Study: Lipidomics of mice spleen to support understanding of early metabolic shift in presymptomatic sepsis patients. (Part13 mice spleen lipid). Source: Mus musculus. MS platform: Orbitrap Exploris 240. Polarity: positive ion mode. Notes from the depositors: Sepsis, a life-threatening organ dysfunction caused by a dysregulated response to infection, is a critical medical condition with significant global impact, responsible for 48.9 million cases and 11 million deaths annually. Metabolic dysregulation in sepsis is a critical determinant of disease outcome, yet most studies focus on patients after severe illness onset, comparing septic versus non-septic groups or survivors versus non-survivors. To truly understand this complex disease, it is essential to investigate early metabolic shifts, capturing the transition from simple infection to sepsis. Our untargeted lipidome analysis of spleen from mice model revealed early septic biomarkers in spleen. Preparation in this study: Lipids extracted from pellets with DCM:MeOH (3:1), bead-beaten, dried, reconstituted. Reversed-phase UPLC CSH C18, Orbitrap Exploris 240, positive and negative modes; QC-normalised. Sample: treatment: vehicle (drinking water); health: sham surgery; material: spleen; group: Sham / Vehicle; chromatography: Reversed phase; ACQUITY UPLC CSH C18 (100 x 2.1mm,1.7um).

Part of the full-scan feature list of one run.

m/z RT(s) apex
908.238 786 1.2e6
615.494 786 4.2e5
1162.289 786 3.3e5
1139.255 786 3.2e5
1118.223 786 2.7e5
1176.291 786 2.5e5
798.637 786 2.5e5
610.541 787 5.0e5
1254.188 787 4.2e5
716.521 787 2.3e5
1193.316 788 6.1e5
482.405 788 4.4e5
368.425 788 3.8e5
496.421 788 2.6e5
1258.184 788 2.5e5
651.145 788 8.5e5
835.258 788 5.3e5
802.286 788 5.3e5
795.184 788 5.0e5
1001.288 788 3.8e5
1313.247 788 3.5e5
837.252 788 2.6e5
926.270 788 2.3e5
774.567 789 1.1e6
652.146 789 7.8e5
752.560 789 6.1e5
832.609 790 1.8e6
778.576 790 1.5e6
810.594 790 1.2e6
794.583 790 1.0e6
791.582 790 9.0e5
840.649 790 2.5e6
780.073 790 1.3e6
227.448 790 1.1e6
300.145 790 5.4e5
1075.184 791 2.5e6
1073.113 791 2.3e6
731.037 791 1.9e6
837.612 791 1.3e6
225.043 791 1.3e6
